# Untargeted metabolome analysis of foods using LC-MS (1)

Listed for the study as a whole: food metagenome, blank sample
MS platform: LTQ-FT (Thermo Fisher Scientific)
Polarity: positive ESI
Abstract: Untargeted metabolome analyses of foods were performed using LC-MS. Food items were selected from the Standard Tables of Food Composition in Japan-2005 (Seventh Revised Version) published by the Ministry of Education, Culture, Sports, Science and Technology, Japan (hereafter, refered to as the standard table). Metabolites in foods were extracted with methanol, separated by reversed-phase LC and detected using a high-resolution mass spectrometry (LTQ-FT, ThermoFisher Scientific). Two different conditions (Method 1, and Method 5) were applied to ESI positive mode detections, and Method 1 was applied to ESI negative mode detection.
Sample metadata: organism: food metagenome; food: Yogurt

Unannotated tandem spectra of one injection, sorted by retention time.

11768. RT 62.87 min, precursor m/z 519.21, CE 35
509.6135[7]
503.1190[30]
501.1458[100]
484.9291[12]
478.2417[29]
459.2607[11]
420.2067[49]
408.2619[5]
390.3943[24]
385.1455[6]
327.2471[5]
309.2277[11]
301.1187[9]
269.0280[10]
194.1884[11]

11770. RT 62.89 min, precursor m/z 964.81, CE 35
946.3687[9]
943.8791[6]
943.2682[27]
934.9096[100]
920.0577[30]
912.2407[13]
911.5551[8]
906.9515[21]
900.8087[8]
894.5774[22]
891.6951[5]
866.5236[5]
863.7655[60]
854.7401[12]
803.8711[21]
802.1324[9]
798.3453[12]
792.4802[4]
633.6323[14]
441.4845[3]
335.6685[3]

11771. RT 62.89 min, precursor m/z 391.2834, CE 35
386.7141[10]
375.2886[50]
374.2397[100]
357.2045[15]
343.3184[36]
339.1109[13]
335.2964[9]
325.7649[12]
324.7532[14]
289.7796[11]
287.0428[9]
280.0714[45]
260.2899[9]
229.2326[8]
211.1454[20]
203.0612[21]
192.9859[8]
171.0580[9]
168.0413[20]
161.0972[23]
149.9572[35]
148.9821[48]

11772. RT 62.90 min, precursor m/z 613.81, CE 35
596.4648[56]
595.6563[42]
594.8936[55]
592.0530[51]
577.1197[68]
568.7635[22]
555.2220[100]
526.9527[29]
526.2423[45]
467.3597[32]
445.0579[24]
443.1793[19]
441.4902[82]
397.4014[35]
346.8413[54]
339.0063[12]
316.2053[12]
309.1639[33]
294.3450[18]
281.0867[13]
267.2840[78]
265.2720[92]

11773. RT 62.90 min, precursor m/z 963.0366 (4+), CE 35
1992.9698[51]
1987.1935[26]
1984.2249[20]
1982.4225[13]
1978.1409[23]
1975.8860[28]
1974.7809[11]
1969.3522[9]
1962.8505[100]
1956.0214[17]
1946.7311[53]
1945.4865[26]
1942.6237[11]
1925.4745[21]
1803.8533[24]
1207.6005[21]
1137.4017[24]
1003.1711[12]
934.4950[18]
933.8001[18]
919.4608[13]
900.7206[11]

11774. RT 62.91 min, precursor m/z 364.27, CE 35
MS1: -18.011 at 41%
354.7409[4]
351.7270[10]
347.2799[39]
345.7435[25]
336.1813[4]
333.1864[4]
329.1637[7]
328.4011[11]
314.9861[8]
305.2434[100]
297.2145[6]
275.0690[4]
267.1585[4]
252.3183[4]
246.2982[7]
245.1528[6]

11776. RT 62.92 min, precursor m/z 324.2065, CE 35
268.1611[100]

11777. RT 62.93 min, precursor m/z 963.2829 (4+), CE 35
1997.0085[100]
1993.0725[35]
1988.5817[6]
1986.7379[6]
1980.5861[8]
1978.8932[10]
1972.2521[31]
1968.1804[9]
1964.5183[74]
1955.2662[24]
1937.5475[6]
1932.2659[9]
1929.8665[14]
1928.4225[36]
1907.3104[10]
1859.0837[20]
1848.5016[34]
1293.4365[7]
1207.2151[8]
1195.2490[6]
1136.8754[9]
1016.2598[6]

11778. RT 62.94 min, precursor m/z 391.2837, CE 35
375.2059[78]
374.3110[71]
357.8866[15]
357.1722[12]
343.0275[94]
342.3789[39]
334.1298[22]
325.1972[14]
320.3559[25]
306.9910[26]
283.1889[19]
279.9375[98]
279.0490[50]
263.0973[13]
261.2193[51]
257.9128[15]
221.2776[30]
150.1356[45]
148.9754[100]
140.8557[20]
137.1448[19]
127.1512[24]

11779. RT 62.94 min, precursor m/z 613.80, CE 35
607.4426[95]
596.3301[85]
576.7910[56]
517.0959[50]
381.3621[100]

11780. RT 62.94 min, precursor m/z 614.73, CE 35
608.1353[3]
597.1713[9]
596.4018[100]
594.7254[6]
579.5799[7]
578.9717[21]
576.1102[10]
568.0358[25]
557.2125[12]
541.4647[7]
506.2960[5]
493.4241[7]
484.4153[8]
438.7755[38]
354.3472[4]
289.7415[4]
286.8442[8]

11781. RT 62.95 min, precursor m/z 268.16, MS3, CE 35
252.0834[9]
212.0638[100]

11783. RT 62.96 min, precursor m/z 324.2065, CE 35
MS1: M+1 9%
268.1683[100]
212.1322[4]

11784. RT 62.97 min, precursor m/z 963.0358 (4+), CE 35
1998.3700[100]
1996.5363[14]
1991.0902[22]
1986.7678[51]
1984.3645[13]
1982.3876[39]
1978.3292[19]
1972.1160[28]
1962.3688[19]
1936.3118[33]
1928.2693[17]
1907.3112[21]
1906.6930[35]
1828.6931[19]
1293.8320[14]
1208.0029[55]
1207.4019[41]
1137.3979[44]
1036.9780[43]
933.9531[32]
905.7556[29]
901.0727[22]

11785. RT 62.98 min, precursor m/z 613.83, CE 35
597.4200[79]
596.4539[71]
595.6349[88]
578.2917[75]
575.3408[100]
568.1509[62]
561.3401[27]
544.9553[63]
540.8254[23]
539.3771[46]
525.6149[91]
513.4814[28]
495.2045[28]
455.1528[74]
451.3637[65]
444.3900[26]
414.2047[33]
351.4306[24]
269.1474[30]
267.1282[22]
245.8825[29]
201.7637[60]

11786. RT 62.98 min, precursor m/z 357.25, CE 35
339.2817[100]
321.2720[8]

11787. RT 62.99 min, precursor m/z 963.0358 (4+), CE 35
1999.9772[4]
1999.3500[7]
1996.7653[22]
1992.9406[73]
1990.7623[7]
1987.1898[4]
1985.7599[37]
1984.9398[7]
1982.6775[6]
1973.9872[32]
1970.5471[7]
1969.0099[40]
1965.3177[5]
1955.5413[15]
1953.9929[14]
1951.7810[7]
1948.9889[39]
1943.2859[5]
1937.8280[8]
1929.5111[100]
1893.6550[7]
1153.0579[6]

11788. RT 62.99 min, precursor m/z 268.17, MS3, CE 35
252.2551[4]
212.0682[100]

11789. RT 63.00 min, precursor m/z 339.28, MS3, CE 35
321.3117[100]
303.2069[5]
297.2595[3]
285.1880[4]
256.9258[3]
245.3242[7]
229.0978[8]
195.2046[4]
185.2017[10]
125.1599[5]
121.1997[3]

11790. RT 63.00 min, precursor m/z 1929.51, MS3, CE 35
1921.9673[3]
1913.8938[4]
1906.5930[14]
1903.7429[4]
1900.0808[5]
1891.8352[5]
1889.0164[7]
1888.1311[100]
1887.4316[4]
1885.6592[4]
1883.0012[3]
1863.6682[14]
1786.3423[3]
1752.9399[7]
1735.3159[7]

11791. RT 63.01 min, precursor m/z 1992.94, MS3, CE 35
1985.8223[9]
1982.9670[100]
1979.3479[4]
1974.5625[8]
1973.0935[6]
1968.5408[45]
1967.6970[8]
1964.3728[18]
1962.1411[12]
1958.7041[9]
1944.2393[7]
1930.1453[23]
1916.1963[5]
1907.7271[4]
1903.8455[5]
1895.2698[3]
1892.3379[4]
1889.1096[23]
1884.6257[6]
1873.6917[8]
1860.7148[8]
1823.6921[18]

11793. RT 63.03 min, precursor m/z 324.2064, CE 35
268.1143[100]

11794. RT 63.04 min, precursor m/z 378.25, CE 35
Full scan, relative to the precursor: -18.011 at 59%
369.3986[17]
361.0409[81]
360.1806[100]
346.7778[12]
342.7393[61]
332.0739[10]
328.8331[34]
320.0710[10]
289.1152[35]
278.8929[10]
273.2332[10]
254.0072[11]
233.8581[10]
199.0692[21]
198.0881[11]
174.8176[29]
168.8310[13]
149.1483[18]
147.0383[15]
144.9722[14]
131.0146[13]
120.9740[13]

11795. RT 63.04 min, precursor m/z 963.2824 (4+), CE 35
1999.7957[7]
1992.9513[45]
1991.0382[41]
1986.7174[100]
1977.9358[79]
1975.6321[11]
1969.8834[8]
1967.0018[94]
1957.7155[7]
1954.5569[35]
1953.7742[14]
1943.9545[64]
1942.9554[14]
1925.7841[49]
1895.8132[18]
1207.7819[7]
1137.2640[21]
1094.8494[6]
1037.0422[17]
934.0269[42]
919.4832[15]
900.4783[23]

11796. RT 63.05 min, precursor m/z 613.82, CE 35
597.0045[99]
595.7531[77]
594.9753[100]
586.0018[78]
576.1198[56]
572.2219[32]
571.3499[15]
567.2327[37]
533.4659[37]
528.9923[27]
527.5701[19]
509.8343[31]
484.0444[29]
478.8502[14]
444.1050[14]
432.8979[43]
417.7083[14]
380.8513[43]
339.1158[28]
337.1776[24]
323.1320[27]
265.1400[27]

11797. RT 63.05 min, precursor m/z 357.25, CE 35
348.0439[5]
339.2802[100]
321.3051[8]
315.6736[4]
267.0642[4]

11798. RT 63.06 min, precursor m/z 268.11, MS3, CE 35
252.1124[5]
212.1655[100]

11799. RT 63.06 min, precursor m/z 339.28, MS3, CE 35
321.3113[100]
306.2845[4]
303.2014[4]
295.1659[6]
294.2218[3]
227.1382[3]
215.0175[5]
163.1777[4]

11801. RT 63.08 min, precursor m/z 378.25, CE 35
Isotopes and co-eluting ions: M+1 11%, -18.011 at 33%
360.9989[92]
360.1706[100]
347.2212[9]
342.8305[29]
336.7966[12]
289.2706[51]
285.0033[17]
281.9038[19]
281.1040[9]
249.2976[9]
215.2138[18]
207.1604[17]
189.1634[19]
181.0397[16]
179.0996[17]
175.0169[12]
173.0711[9]
167.1791[14]
163.1730[10]
156.9388[16]
151.1779[12]
135.0566[16]

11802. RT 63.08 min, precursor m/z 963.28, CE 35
946.7158[7]
944.9273[4]
943.9348[33]
933.7474[100]
919.1658[38]
905.3992[40]
900.1296[38]
893.6936[4]
875.6450[17]
853.1943[41]
823.0546[8]
821.1613[4]
797.2263[8]
782.3569[14]
573.2004[5]
519.3633[4]
482.3270[4]

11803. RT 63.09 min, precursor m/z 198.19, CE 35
181.1655[15]
180.0805[54]
155.8933[15]
152.0486[18]
142.0454[20]
138.9114[13]
138.0853[13]
134.9758[21]
128.1121[36]
125.0033[58]
123.0535[16]
121.0548[79]
111.0120[42]
107.0606[50]
99.9671[24]
96.9301[100]
95.0166[45]
92.9676[61]
85.9679[18]
82.8997[84]
81.0014[34]
68.8919[44]

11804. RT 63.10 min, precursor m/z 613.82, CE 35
596.3430[35]
561.6530[37]
540.0789[81]
497.5846[100]
397.1544[76]
384.8816[42]
355.2092[48]
331.3912[35]
283.2477[67]
237.0071[38]
188.1657[22]

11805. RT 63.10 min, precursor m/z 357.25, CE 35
339.1757[100]
321.3145[4]
315.8539[9]
245.2993[6]

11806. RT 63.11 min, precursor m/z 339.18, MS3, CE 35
321.2494[100]
303.1717[6]
267.2156[5]
245.3458[3]
243.2720[3]
238.0666[5]
227.3042[5]
213.0947[5]
203.2001[4]
187.1888[12]
167.0867[7]

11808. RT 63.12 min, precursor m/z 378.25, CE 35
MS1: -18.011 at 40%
363.2715[6]
361.0279[56]
360.0460[100]
347.0060[16]
342.7064[33]
336.9201[14]
334.2151[4]
331.1930[7]
289.0956[15]
279.1713[7]
264.2693[8]
194.9597[5]
178.8823[4]
177.9129[5]
167.0730[5]
164.8700[8]
163.1244[4]
161.1873[6]
151.0476[12]
144.8934[20]
137.0831[4]
112.9877[4]

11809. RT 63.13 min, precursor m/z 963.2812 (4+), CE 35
1997.5975[21]
1989.7953[21]
1988.1864[16]
1984.1189[4]
1981.8855[12]
1976.2216[7]
1975.4611[28]
1967.2689[9]
1964.3258[5]
1962.4032[18]
1948.1648[4]
1945.1219[100]
1942.0800[12]
1927.0917[4]
1904.4163[5]
1207.8492[7]
1207.1798[11]
1137.2161[12]
1037.0007[10]
934.0961[5]
900.3582[6]
848.7244[5]

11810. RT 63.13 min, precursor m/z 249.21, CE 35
231.1315[32]
213.1179[12]
193.1308[7]
191.0953[3]
174.7952[12]
173.0266[100]
164.9870[9]
114.8368[30]
100.8788[5]

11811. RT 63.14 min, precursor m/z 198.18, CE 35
181.1844[9]
180.2259[19]
163.1557[19]
162.1135[8]
160.8357[9]
156.9081[14]
156.0445[28]
142.0098[21]
127.9829[24]
124.9807[29]
121.0745[34]
114.0792[39]
111.0594[31]
107.0092[52]
100.0008[48]
96.9770[100]
95.0787[18]
92.9823[24]
84.9149[20]
80.9890[32]
72.0444[10]
71.0965[8]

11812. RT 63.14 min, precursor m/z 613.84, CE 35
599.0616[100]
595.2908[50]
593.4287[41]
591.7972[60]
585.3347[18]
584.5008[32]
583.1367[68]
579.1663[61]
569.7063[56]
567.2451[41]
559.2814[19]
554.7830[76]
553.0943[61]
522.9398[29]
454.9138[41]
425.6523[20]
422.2943[66]
419.3943[20]
390.0024[36]
332.9724[26]
323.3004[15]
180.9982[83]

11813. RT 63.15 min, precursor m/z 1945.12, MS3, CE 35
1943.1575[17]
1936.7864[43]
1927.8562[79]
1923.7957[52]
1920.7627[35]
1915.0312[96]
1908.8608[51]
1907.7659[19]
1904.3489[69]
1887.5635[28]
1882.9255[40]
1877.7551[79]
1876.0693[27]
1865.8674[22]
1864.3921[20]
1855.2112[27]
1852.8608[100]
1830.2312[18]
1797.4131[28]
1582.2297[30]
999.5519[23]
797.9057[16]

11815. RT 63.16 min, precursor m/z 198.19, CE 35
180.1016[69]
170.0693[24]
156.8829[30]
154.1940[17]
151.9686[10]
140.1795[11]
134.9294[11]
128.0090[49]
125.1453[30]
121.1399[75]
114.0166[27]
111.8494[11]
111.1010[14]
106.8693[19]
99.9884[17]
96.9642[94]
92.9237[47]
82.9459[100]
80.9235[57]
79.0964[18]
70.9641[12]
68.9716[74]

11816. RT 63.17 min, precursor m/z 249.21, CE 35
231.0646[16]
204.9939[4]
175.0792[4]
172.9611[100]
121.1648[4]

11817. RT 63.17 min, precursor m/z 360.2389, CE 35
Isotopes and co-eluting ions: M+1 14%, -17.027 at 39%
343.2666[35]
342.0474[100]
329.9231[8]
325.1007[30]
324.3233[38]
321.7802[4]
316.0598[5]
310.9681[15]
306.7401[13]
293.3561[9]
289.2121[16]
271.2500[15]
255.2998[8]
252.2284[5]
249.0977[4]
223.2838[6]
213.1104[10]
190.9727[7]
186.8662[5]
177.1037[7]
159.1013[5]
127.1149[8]

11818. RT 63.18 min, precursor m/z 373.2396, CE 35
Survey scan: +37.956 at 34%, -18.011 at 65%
356.2487[6]
355.1150[100]
337.2437[34]
331.4023[9]
330.3397[6]
329.2190[10]
328.3006[4]
327.1795[7]
324.7213[11]
301.1440[5]
296.7757[5]
281.1658[22]
273.2406[4]
270.9979[16]
265.3054[6]
252.2220[4]
250.1587[3]
245.0793[4]
228.8679[14]
187.1131[12]
177.0981[11]
159.9963[7]

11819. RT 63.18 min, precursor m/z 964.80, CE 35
950.7346[9]
947.4449[6]
935.8315[20]
934.8607[100]
928.9194[13]
920.5760[32]
919.6771[15]
911.5151[8]
908.9127[11]
902.5631[16]
900.9197[33]
899.1569[8]
863.8699[14]
836.9283[10]
798.5310[29]
772.5067[17]
765.6927[8]
704.7791[9]
698.2857[11]
654.4581[7]
633.4943[12]
583.7713[15]

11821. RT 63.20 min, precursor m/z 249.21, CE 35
231.1306[10]
191.0735[4]
172.9553[100]
116.8671[11]

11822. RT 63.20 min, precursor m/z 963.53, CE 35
950.0595[35]
945.0018[10]
934.6902[6]
934.0281[100]
927.0057[11]
919.5461[32]
910.2570[25]
908.0557[8]
900.8972[7]
900.2733[18]
898.9311[29]
891.2753[19]
806.9007[8]
742.6992[14]
734.4318[11]
708.9789[7]
658.2602[18]
633.0462[10]
616.2020[7]
547.9932[5]
517.8320[5]
441.2471[8]

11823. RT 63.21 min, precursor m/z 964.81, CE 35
948.3705[4]
944.5085[6]
942.0040[5]
935.3555[9]
934.6381[100]
924.8240[4]
920.6891[57]
907.1762[34]
901.4898[42]
868.5364[15]
857.5276[3]
854.5826[8]
853.6599[14]
849.1611[6]
742.2857[6]
732.1431[10]
700.6210[10]
698.4724[7]
669.3188[4]
635.1949[6]
610.5969[4]
441.3174[9]

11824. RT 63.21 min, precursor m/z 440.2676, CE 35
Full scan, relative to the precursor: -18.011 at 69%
431.1497[20]
423.3877[40]
422.3773[100]
421.3188[15]
412.2852[26]
404.9562[26]
403.4105[23]
396.4112[16]
394.0464[48]
393.2613[20]
387.0987[15]
381.1451[13]
380.2403[21]
366.1127[13]
365.3630[50]
352.1573[11]
324.1828[27]
310.2040[24]
295.1160[20]
289.0380[18]
285.2892[20]
252.0159[26]

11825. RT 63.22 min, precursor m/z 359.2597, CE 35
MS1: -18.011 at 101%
343.1438[51]
342.2532[100]
340.7260[14]
329.2972[7]
324.8340[65]
324.0026[18]
321.3214[18]
314.2910[12]
311.2042[36]
300.9903[9]
289.2165[17]
279.0653[8]
269.0726[9]
265.2718[11]
231.2254[7]
226.8846[7]
221.0270[8]
217.0824[11]
187.1332[15]
165.1651[7]
161.0495[13]
123.0179[7]

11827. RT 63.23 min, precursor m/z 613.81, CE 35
604.6155[7]
597.9434[52]
596.2050[49]
595.3859[100]
577.1839[22]
567.3563[14]
566.4962[36]
565.2863[8]
531.1135[9]
527.1868[13]
525.5248[21]
516.6708[9]
511.2501[24]
505.8650[10]
492.0918[68]
481.5096[99]
395.7572[18]
393.3760[13]
318.1974[11]

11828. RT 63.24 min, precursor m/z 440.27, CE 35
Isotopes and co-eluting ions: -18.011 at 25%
423.8010[51]
422.2807[100]
421.4284[17]
418.8095[89]
411.4650[22]
409.1496[67]
404.6573[84]
403.3090[32]
402.2588[21]
399.4216[38]
396.3820[14]
386.9516[48]
380.2173[30]
369.3510[47]
357.0539[21]
353.7610[17]
295.3614[16]
250.0939[24]
228.9694[12]
213.1761[34]
171.1740[39]
157.1229[14]

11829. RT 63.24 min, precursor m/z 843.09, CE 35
826.0823[55]
786.5652[100]
784.6520[80]
433.7706[65]
357.0792[55]

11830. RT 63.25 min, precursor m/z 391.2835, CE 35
374.2955[22]
356.8720[47]
343.0675[41]
335.9862[11]
328.1379[12]
325.2047[17]
307.2183[21]
280.1281[50]
261.2715[21]
260.2723[15]
259.1544[17]
183.0956[17]
177.0041[10]
175.0835[21]
168.0605[10]
167.0185[41]
151.1016[17]
149.9682[47]
149.0583[100]
120.9033[13]
114.9915[10]
113.0278[11]

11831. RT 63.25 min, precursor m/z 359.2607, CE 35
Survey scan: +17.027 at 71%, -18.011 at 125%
349.2415[5]
343.1840[17]
342.3028[100]
341.0243[17]
328.8401[14]
325.2598[21]
311.2306[19]
307.0148[6]
289.2918[17]
283.2167[9]
271.1125[9]
257.1439[5]
252.8102[13]
244.2833[4]
235.1392[8]
231.0552[9]
228.9618[7]
220.0924[11]
193.0536[7]
179.0601[6]
169.0636[12]
167.2178[5]

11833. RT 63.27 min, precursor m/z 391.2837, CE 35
383.1786[13]
375.1471[11]
374.0705[64]
371.8138[7]
364.2846[7]
360.8197[10]
351.2987[7]
342.8047[15]
329.1244[19]
306.2421[7]
280.1018[64]
279.0087[33]
260.9867[25]
259.7951[7]
259.0922[7]
183.1506[11]
169.0213[12]
167.8176[15]
166.8461[19]
165.1548[8]
150.0719[27]
149.0812[100]

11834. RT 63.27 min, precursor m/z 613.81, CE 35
596.1194[43]
595.1143[58]
583.3105[12]
576.8878[9]
567.3190[44]
555.3353[82]
554.0515[100]
538.3257[18]
531.3069[20]
464.3707[24]
439.1420[31]
325.3862[25]
250.0629[18]
215.2266[35]
210.9295[10]

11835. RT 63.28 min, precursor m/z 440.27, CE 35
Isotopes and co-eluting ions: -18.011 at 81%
423.4366[45]
422.1720[100]
405.0144[30]
395.4426[9]
394.1455[34]
393.4201[10]
387.2909[47]
382.1425[17]
379.9912[6]
363.4252[6]
358.2714[13]
346.0578[15]
340.2820[9]
327.3006[13]
315.7736[6]
314.1302[17]
283.7165[5]
253.0893[14]
156.9317[6]

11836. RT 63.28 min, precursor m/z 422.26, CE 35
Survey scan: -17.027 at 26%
404.9101[37]
404.2746[100]
403.3530[14]
387.4312[8]
377.3696[12]
376.3716[10]
373.4114[35]
368.9851[21]
363.2038[10]
359.4033[25]
355.1766[44]
337.2764[35]
333.0588[15]
313.3798[9]
311.0600[8]
287.9837[9]
274.8861[9]
265.3150[9]
260.2467[19]
257.1311[10]
225.1999[15]
133.9009[9]

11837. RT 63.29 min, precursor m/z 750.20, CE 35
732.7491[30]
731.7446[100]
713.8907[69]
692.1088[34]
569.7214[31]
561.2232[64]
536.9066[36]
417.1960[33]

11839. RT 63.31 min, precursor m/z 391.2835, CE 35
361.4322[73]
348.1960[15]
343.8282[100]
339.2248[27]
312.0477[76]
261.0857[26]
229.2249[28]
204.0417[34]
195.1952[61]
167.0643[30]
158.9296[22]
156.9579[18]
154.9055[64]
152.1347[47]
149.9241[21]
149.0499[99]
127.0099[26]

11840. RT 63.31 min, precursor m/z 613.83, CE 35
603.1161[48]
596.2243[100]
595.4398[64]
569.9527[37]
566.8832[42]
559.3824[18]
531.5091[33]
525.5746[49]
516.9918[48]
486.5165[59]
483.1500[19]
479.0574[44]
454.9650[12]
441.3751[19]
415.3942[13]
354.3858[77]
321.2269[19]

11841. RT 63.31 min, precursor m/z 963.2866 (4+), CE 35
1994.4618[9]
1990.2727[14]
1988.9753[9]
1985.5247[6]
1982.7366[6]
1981.9667[12]
1973.3165[10]
1970.8258[8]
1968.4099[8]
1967.4098[5]
1964.1335[10]
1958.2987[11]
1957.4807[100]
1952.1063[6]
1949.3577[8]
1855.4231[6]
1208.1213[9]
1137.1816[16]
1037.1920[8]
934.2287[8]
919.8605[9]
900.5580[9]
